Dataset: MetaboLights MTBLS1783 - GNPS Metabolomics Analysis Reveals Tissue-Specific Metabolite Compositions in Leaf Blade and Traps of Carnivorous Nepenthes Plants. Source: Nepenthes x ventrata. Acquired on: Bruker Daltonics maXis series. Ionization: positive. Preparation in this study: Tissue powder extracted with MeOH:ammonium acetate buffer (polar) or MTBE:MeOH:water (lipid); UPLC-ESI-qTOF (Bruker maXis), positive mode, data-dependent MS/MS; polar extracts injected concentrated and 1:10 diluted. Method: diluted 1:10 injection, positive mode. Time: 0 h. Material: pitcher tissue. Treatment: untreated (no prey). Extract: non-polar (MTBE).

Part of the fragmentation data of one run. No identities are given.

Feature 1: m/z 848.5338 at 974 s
strong (>30%): 146.981 721.477 780.557
medium (5-30%): 71.078 133.097 147.005 264.246 301.215 419.248 441.238 524.297 554.489 574.882 575.501 576.501 576.544 597.488 597.716 598.489 598.601 599.496 599.540 645.317 721.552 722.488 780.636 781.553 828.937

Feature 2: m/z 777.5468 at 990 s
strong (>30%): 777.557
medium (5-30%): 85.095 95.084 97.028 125.060 133.111 137.136 146.982 164.991 184.074 263.231 296.960 324.920 337.283 338.273 415.249 431.109 440.748 441.231 471.231 497.314 500.323 502.960 502.982 521.306 522.305 597.480 665.466 721.477

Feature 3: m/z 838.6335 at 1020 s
strong (>30%): 838.640
weak (<5%): 226.947 367.320 500.081 500.304 500.411 658.567 658.595 659.555 676.598 715.205 755.939 784.507 819.678 831.074

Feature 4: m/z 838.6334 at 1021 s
strong (>30%): 838.637
weak (<5%): 59.060 90.976 185.153 226.962 399.966 423.303 430.917 491.346 493.198 500.322 510.321 679.312 769.219 782.581 836.141 836.721

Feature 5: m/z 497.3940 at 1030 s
strong (>30%): 497.398
medium (5-30%): 45.034 57.070 84.080 90.977 97.072 133.086 145.050 226.955 254.052 284.956
weak (<5%): 262.075 281.024 337.170 360.207 449.344 495.448

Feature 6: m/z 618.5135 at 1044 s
strong (>30%): 69.068 81.070 85.103 89.058 93.071 95.086 97.104 111.120 113.129 119.059 121.108 123.116 135.117 149.057 151.147 159.114 165.162 169.119 185.156 189.170 193.196 196.962 231.174 235.200 235.245 261.221 315.262 329.280 335.259 340.285 347.957 355.255 403.284 417.335 441.122 618.519

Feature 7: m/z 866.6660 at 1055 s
strong (>30%): 866.674
medium (5-30%): 106.950 183.114 329.243 354.882 460.880 471.268 526.901 733.255 774.759 865.005
weak (<5%): 161.129

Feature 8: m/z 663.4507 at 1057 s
strong (>30%): 439.203 495.266 496.269 663.454
medium (5-30%): 59.063 90.977 327.076 383.139 440.206 497.271 551.323 607.390 608.388 609.391
weak (<5%): 57.068 106.999 165.124 221.194 250.978 283.261 365.206 383.186 384.132 441.205 493.867 496.305 529.909 552.338 616.765

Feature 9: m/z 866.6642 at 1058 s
strong (>30%): 866.674
medium (5-30%): 201.077 240.962 321.178 326.905 463.096 686.613
weak (<5%): 421.143 547.772 603.934 738.476 823.856

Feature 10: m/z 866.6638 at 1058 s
strong (>30%): 866.669
medium (5-30%): 427.047
weak (<5%): 59.058 90.975 106.953 149.097 159.965 275.046 305.250 323.250 391.073 602.980 632.773 655.371 858.942 861.034

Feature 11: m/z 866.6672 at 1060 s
strong (>30%): 866.673
medium (5-30%): 121.064 500.309
weak (<5%): 382.967 420.859 457.252 577.526 582.963 775.514

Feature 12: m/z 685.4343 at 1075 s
strong (>30%): 685.436
medium (5-30%): 149.048 153.090 157.063 171.105 239.091 265.142 281.050 341.016
weak (<5%): 73.047 147.067 160.984 167.051 174.949 193.083 207.028 208.033 238.149 254.282 285.010 293.253 299.050 302.173 311.007 328.956 354.948 355.067 359.025 382.026 401.978 474.994 480.954 485.541 498.898 555.603 683.473

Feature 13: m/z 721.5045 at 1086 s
strong (>30%): 59.060
medium (5-30%): 55.056 59.037 60.067 99.118 120.989 151.094 171.100 239.064 414.897 585.033 721.498
weak (<5%): 82.943 240.966 311.290 501.336 503.899 508.265 675.372

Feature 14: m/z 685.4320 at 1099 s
strong (>30%): 73.046 685.432
medium (5-30%): 89.061 91.056 114.091 188.954 206.914 207.034 263.937 267.000 281.050 341.016 355.068 357.061 357.243 358.068 361.035 369.114 374.934 377.193 489.053 683.629

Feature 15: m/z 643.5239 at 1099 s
strong (>30%): 643.528
medium (5-30%): 59.062 90.988 95.086 109.103 137.008 147.082 175.034 181.090 303.119 314.907 342.314 554.320 591.184 626.598 641.510
weak (<5%): 492.416 556.469

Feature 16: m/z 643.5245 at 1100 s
strong (>30%): 643.526
medium (5-30%): 90.976 97.100 135.117 147.002 153.056 158.962 159.969 172.975 216.931 227.208 234.948 254.986 265.962 313.271 337.099 337.266 353.849 439.902 575.396 577.405 609.264 619.852 623.709

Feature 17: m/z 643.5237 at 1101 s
strong (>30%): 643.527
medium (5-30%): 46.065 59.060 85.065 115.096 168.069 189.050 245.157 282.280 319.266 381.940 439.870 514.894 624.146 628.302
weak (<5%): 97.062 167.070 186.997 293.238 360.259 488.869

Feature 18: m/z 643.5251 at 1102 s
strong (>30%): 643.528
medium (5-30%): 59.060 121.013 124.091 177.015 184.130 233.984 288.881 305.248 339.278 341.301 365.312 428.247 446.125 481.360 505.868 512.948 515.035 612.835

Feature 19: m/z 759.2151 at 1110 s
strong (>30%): 73.047 147.066 149.041 207.031 221.084 281.050 299.061 341.018 359.031
medium (5-30%): 53.979 72.962 91.059 110.950 150.047 222.085 225.041 226.952 227.040 239.094 282.058 283.043 300.058 301.058 326.963 342.014 343.014 355.071 356.077 360.034 400.988 415.039 429.091 431.081 475.004 503.111 759.214

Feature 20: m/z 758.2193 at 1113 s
strong (>30%): 73.047 147.064 221.085 281.052 299.063 341.015 359.027 758.221
medium (5-30%): 44.986 80.946 91.058 104.990 149.028 149.043 167.055 207.032 216.924 222.081 223.082 225.043 226.048 239.093 252.215 266.999 282.051 296.098 299.152 300.062 324.987 355.071 360.023 415.038 429.092 430.084 503.108 505.104

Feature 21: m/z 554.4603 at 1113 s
strong (>30%): 554.461
medium (5-30%): 59.061 121.102 141.057 176.924 196.126 214.983 257.118 259.133 283.061 311.303 350.904 438.900 460.455 462.481
weak (<5%): 419.922

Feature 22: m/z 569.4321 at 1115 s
strong (>30%): 569.434
medium (5-30%): 86.096 222.131 298.979 328.849 406.151 429.021 502.266 512.312 551.351

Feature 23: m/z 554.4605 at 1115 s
strong (>30%): 554.465
medium (5-30%): 123.116 350.945
weak (<5%): 59.065 80.951 85.101 87.981 130.969 133.982 141.087 153.127 226.956 230.934 320.704 352.897 362.918 370.252 388.918 445.664 484.882 540.421

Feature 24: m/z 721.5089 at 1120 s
strong (>30%): 59.060
medium (5-30%): 58.023 58.977 114.063 129.090 151.073 222.873 361.024 374.143 395.134 439.222 456.877 468.803 496.262 605.255 664.462 685.676

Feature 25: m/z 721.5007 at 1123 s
strong (>30%): 59.061
medium (5-30%): 81.071 82.948 95.048 169.082 240.959 353.215 386.185 407.966 446.925 495.263 537.935 583.917 711.440 719.404
weak (<5%): 505.009

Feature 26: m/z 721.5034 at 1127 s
strong (>30%): 59.060
medium (5-30%): 90.977 133.085 366.926 458.256 516.217 703.276 721.513
weak (<5%): 142.163 389.864 479.273 604.805 613.856 683.336

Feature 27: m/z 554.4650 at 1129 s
strong (>30%): 554.463
medium (5-30%): 59.060 90.976 165.090 169.193 191.086 226.950 233.117 239.094 248.992 267.160 289.138 350.951 444.242 457.246 539.413 552.328

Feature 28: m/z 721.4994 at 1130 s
strong (>30%): 59.061
medium (5-30%): 60.055 90.974 103.019 121.098 158.967 246.928 266.293 297.131 453.232 565.979 597.767 721.501

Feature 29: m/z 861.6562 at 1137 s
strong (>30%): 861.660
medium (5-30%): 59.060 87.043 137.128 147.116 172.982 197.192 209.134 217.112 221.153 227.957 229.199 264.240 269.227 275.115 308.962 397.383 411.149 465.276 617.250 859.651
weak (<5%): 83.084

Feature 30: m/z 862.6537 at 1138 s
strong (>30%): 179.100 328.163 398.401 413.096 447.256 465.283 586.418 859.324
medium (5-30%): 79.108 860.276

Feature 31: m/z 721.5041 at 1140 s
strong (>30%): 59.060
medium (5-30%): 95.084 125.062 207.097 225.124 274.179 323.185 442.948 479.193 482.093 495.262 653.292 721.502
weak (<5%): 613.441

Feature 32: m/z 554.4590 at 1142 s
strong (>30%): 59.061 59.069 85.101 90.975 111.080 135.042 164.098 165.095 265.252 362.922 365.151 408.311 471.940 554.464
medium (5-30%): 200.949 228.195 365.330 425.171 539.016

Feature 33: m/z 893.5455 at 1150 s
strong (>30%): 539.241
medium (5-30%): 540.245 615.262 893.556
weak (<5%): 149.133 538.231 541.250 616.260

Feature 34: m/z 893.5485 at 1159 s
strong (>30%): 539.240 540.247
medium (5-30%): 538.235 541.247 583.224 615.259 616.257 893.550
weak (<5%): 137.130 542.227 556.236 572.285 614.249

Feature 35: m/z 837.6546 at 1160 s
strong (>30%): 837.658
medium (5-30%): 59.061 147.065 226.947 240.970 253.103 292.920 297.918 435.061 441.290 442.289 600.283 834.124

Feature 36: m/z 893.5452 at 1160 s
strong (>30%): 539.241 540.245 893.557
medium (5-30%): 528.210 615.258 616.263
weak (<5%): 197.080 221.117 256.970 537.220 539.299 541.228 541.262 542.238 583.233 599.504 617.259 764.736

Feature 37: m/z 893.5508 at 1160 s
strong (>30%): 539.242 540.241
medium (5-30%): 149.146 197.085 226.946 333.844 469.155 522.360 539.311 542.236 583.234 615.265 616.244 893.559
weak (<5%): 288.121 523.221 538.241 571.245 624.191

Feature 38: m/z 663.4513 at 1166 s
strong (>30%): 439.205 495.263 496.269 663.455
medium (5-30%): 90.976 220.154 336.928 383.142 440.206 607.391 608.400
weak (<5%): 57.069 147.116 296.168 363.178 439.263 551.332 552.330 605.817 661.360

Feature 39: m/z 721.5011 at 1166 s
strong (>30%): 59.060
medium (5-30%): 59.070 60.067 90.978 206.894 228.204 275.030 372.996 397.273 401.124 572.864 593.381 663.461 719.515
weak (<5%): 416.900 438.507 474.892 495.263 496.269 525.276 588.315 719.683

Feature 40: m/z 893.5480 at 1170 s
strong (>30%): 539.245 540.242 615.258 893.554
medium (5-30%): 158.961 198.955 216.924 234.933 242.969 267.169 461.207 521.237 525.218 536.894 538.230 540.355 541.244 556.247 571.253 615.087 616.260 674.148 758.017 805.148 811.659
weak (<5%): 538.657
